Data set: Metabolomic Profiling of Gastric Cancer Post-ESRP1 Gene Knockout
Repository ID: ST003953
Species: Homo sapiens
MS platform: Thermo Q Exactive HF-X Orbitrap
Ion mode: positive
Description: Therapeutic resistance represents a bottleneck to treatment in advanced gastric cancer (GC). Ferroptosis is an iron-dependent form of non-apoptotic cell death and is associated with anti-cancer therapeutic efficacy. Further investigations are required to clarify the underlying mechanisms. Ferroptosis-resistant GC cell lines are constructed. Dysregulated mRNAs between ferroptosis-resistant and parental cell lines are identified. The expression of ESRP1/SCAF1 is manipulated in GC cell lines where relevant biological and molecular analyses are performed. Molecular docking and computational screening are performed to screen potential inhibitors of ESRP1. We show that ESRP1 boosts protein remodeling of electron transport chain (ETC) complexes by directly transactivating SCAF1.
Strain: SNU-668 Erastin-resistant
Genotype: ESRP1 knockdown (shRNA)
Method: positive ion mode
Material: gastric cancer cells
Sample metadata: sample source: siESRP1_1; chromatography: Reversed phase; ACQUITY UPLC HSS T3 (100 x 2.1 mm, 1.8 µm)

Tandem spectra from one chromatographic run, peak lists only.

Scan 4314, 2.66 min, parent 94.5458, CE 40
{71.030   999; 62.024   413; 72.028   181; 82.014   70; 63.023   68; 80.035   45; 67.055   40; 53.019   18; 84.012   16; 78.037   14; 53.039   14; 55.055   13; 77.039   12; 83.015   10}

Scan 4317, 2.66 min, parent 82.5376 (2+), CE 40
{71.030   999; 62.024   480; 55.055   180; 71.530   174; 72.028   132; 100.024   102; 62.525   97; 63.023   63; 80.035   34; 101.026   18; 78.037   17; 50.516   17; 53.019   17; 82.537   12; 118.035   11; 53.039   11}

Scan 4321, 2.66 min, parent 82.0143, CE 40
{71.030   999; 62.024   505; 55.055   136; 82.014   124; 80.035   36; 56.965   21; 53.019   18; 78.037   13}

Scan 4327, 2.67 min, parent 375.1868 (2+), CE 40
{120.081   999; 70.065   736; 84.045   715; 86.097   639; 323.674   613; 244.091   431; 357.177   340; 132.103   310; 375.187   293; 294.144   266; 84.081   254; 88.040   247; 226.082   231; 181.059   207; 72.081   204; 132.081   182; 133.062   179; 358.171   179; 102.056   162; 87.056   153; 129.103   136; 328.669   134; 227.068   134; 115.050   129; 76.040   128; 324.175   114; 136.076   106; 110.072   94; 77.452   93; 83.062   89; 129.068   88; 139.051   87; 527.979   83; 161.723   80; 103.053   77}

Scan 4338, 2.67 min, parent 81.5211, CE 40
{71.030   999; 62.024   453; 79.055   108; 53.039   25; 56.965   20; 53.019   14}

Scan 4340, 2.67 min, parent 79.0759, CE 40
{53.039   999; 63.998   314; 53.003   278; 56.965   205; 77.039   180; 61.011   146; 51.024   93; 51.663   52}

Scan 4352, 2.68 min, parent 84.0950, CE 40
{72.028   999; 63.023   336; 56.050   91; 56.058   59; 53.003   46; 81.034   42; 56.965   33; 55.055   31; 67.055   27; 57.070   19; 71.030   18; 80.059   16}

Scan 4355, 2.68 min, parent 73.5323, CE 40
{71.030   999; 55.055   399; 62.024   378; 71.530   172; 61.011   123; 72.028   83; 62.525   56; 56.050   53; 62.990   50; 56.058   44; 57.034   42; 63.023   32; 55.018   30; 50.517   20; 51.822   20}

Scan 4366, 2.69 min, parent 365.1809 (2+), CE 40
{70.066   999; 136.075   711; 124.087   493; 283.650   424; 91.055   266; 72.081   237; 227.114   208; 365.184   180; 84.081   171; 86.097   149; 129.102   134; 110.071   128; 284.154   120; 215.648   120; 566.284   91; 235.119   74; 183.150   72; 84.045   72; 137.078   67; 119.049   66; 469.236   58; 212.033   53; 53.071   52; 267.069   52; 233.126   51; 180.074   51; 102.764   49; 175.180   49}

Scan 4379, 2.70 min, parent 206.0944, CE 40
{189.073   999; 147.063   614; 146.060   177; 119.068   172; 145.084   146; 160.095   80; 118.065   79; 190.076   78; 171.063   64; 133.084   60; 144.078   58; 143.069   35; 148.065   33; 188.071   29; 131.068   18; 132.081   18; 159.092   12; 116.058   12; 161.078   11}

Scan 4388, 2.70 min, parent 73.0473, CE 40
{71.030   999; 73.047   765; 55.055   500; 62.024   405; 61.011   155; 71.530   154; 56.050   103; 62.525   63; 57.034   45; 56.058   43; 62.990   29; 52.254   25; 53.040   24}

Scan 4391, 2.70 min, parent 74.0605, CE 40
{74.061   999; 71.030   408; 62.024   154; 71.530   64; 72.028   60; 57.034   60; 56.050   38; 62.525   35; 63.023   20; 56.965   19; 50.517   15; 56.058   13; 58.029   12; 51.994   8}

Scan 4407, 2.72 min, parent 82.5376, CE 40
{71.030   999; 62.024   378; 55.055   190; 72.028   136; 63.023   45; 80.035   31; 78.037   14}

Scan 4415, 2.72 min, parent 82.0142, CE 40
{71.030   999; 62.024   432; 55.055   161; 82.014   110; 80.035   37; 56.965   18; 78.037   15; 53.020   13}

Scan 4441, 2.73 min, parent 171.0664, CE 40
{125.112   999; 87.994   221; 88.990   200; 106.004   172; 124.106   172; 107.001   143; 69.984   141; 70.980   141; 129.020   127; 130.016   112; 171.063   79; 126.116   78; 86.993   76; 68.982   74; 105.003   71; 148.052   52; 111.010   47; 149.049   41; 107.080   39; 101.025   36; 83.015   36; 112.007   35; 125.014   32; 128.019   31; 84.012   28; 102.022   27; 106.073   24; 135.074   24; 109.101   21; 55.055   20; 67.055   17; 100.024   16; 69.070   16; 124.016   15; 123.098   15; 116.057   15}

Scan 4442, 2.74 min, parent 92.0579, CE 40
{92.058   999; 66.042   100; 65.039   67; 77.039   57; 53.039   56; 75.026   54; 74.050   54}

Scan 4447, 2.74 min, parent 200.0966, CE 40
{154.041   999; 118.065   120; 119.073   120; 155.045   65; 154.064   22; 91.054   17; 141.010   16}

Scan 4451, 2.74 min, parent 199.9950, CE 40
{154.041   999; 119.073   122; 118.065   117; 155.045   58; 154.064   18; 91.054   18; 141.010   14; 154.087   11}

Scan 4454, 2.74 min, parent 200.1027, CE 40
{154.041   999; 119.073   131; 118.065   128; 155.045   60; 91.054   19; 141.010   16}

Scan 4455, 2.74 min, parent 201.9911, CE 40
{156.039   999; 119.073   131; 118.065   124; 157.042   62; 155.045   46; 154.042   20; 91.055   18; 143.007   17; 120.076   13}

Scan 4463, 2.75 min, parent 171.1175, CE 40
{125.112   999; 87.994   230; 88.991   219; 106.004   193; 124.106   182; 69.984   167; 107.001   163; 70.980   152; 129.021   128; 130.017   95; 86.993   95; 105.003   76; 68.982   73; 126.115   73; 83.015   52; 171.116   51; 112.007   51; 111.010   49; 84.012   45; 128.019   44; 148.051   41; 106.073   38; 125.014   36; 102.022   35; 149.049   35; 101.025   29; 100.025   20; 107.078   20; 72.045   20; 82.014   18; 110.009   18; 109.102   18; 166.061   15; 89.072   14; 98.100   14; 116.058   14}

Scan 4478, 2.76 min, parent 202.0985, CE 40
{156.038   999; 119.073   114; 118.065   113; 157.042   81; 91.055   16; 143.007   15; 154.042   13}

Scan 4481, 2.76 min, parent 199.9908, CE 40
{154.041   999; 119.073   131; 118.065   127; 155.045   60; 91.054   18; 141.010   16}

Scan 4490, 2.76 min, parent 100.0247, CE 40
{100.025   999; 82.014   711; 58.954   645; 55.055   592; 58.029   298; 59.050   225; 56.050   189}

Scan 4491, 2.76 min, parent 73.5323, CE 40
{71.029   999; 55.055   501; 62.024   470; 72.028   185; 61.011   179; 71.530   127; 56.050   87; 56.058   78; 62.990   53; 55.018   51; 62.525   49; 57.034   41}

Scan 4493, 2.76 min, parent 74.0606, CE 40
{74.060   999; 71.030   353; 62.024   139; 57.034   70; 71.531   65; 72.029   57; 56.050   43; 62.525   25; 63.023   19; 55.077   10}

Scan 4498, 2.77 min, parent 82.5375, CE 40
{71.030   999; 62.024   427; 55.055   223; 72.028   127; 80.035   46; 63.023   40; 78.037   11; 53.019   11; 53.039   11}

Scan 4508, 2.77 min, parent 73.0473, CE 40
{71.030   999; 73.047   792; 55.055   543; 62.024   344; 61.011   225; 71.530   127; 56.050   106; 62.525   64; 56.058   57; 62.990   56; 57.034   49; 55.018   38; 52.623   30; 61.763   27}

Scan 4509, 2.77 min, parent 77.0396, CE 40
{51.024   999; 77.039   466}

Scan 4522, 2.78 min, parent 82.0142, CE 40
{71.030   999; 62.024   468; 55.055   153; 82.014   109; 80.035   33; 56.965   21; 78.038   16; 53.003   12}
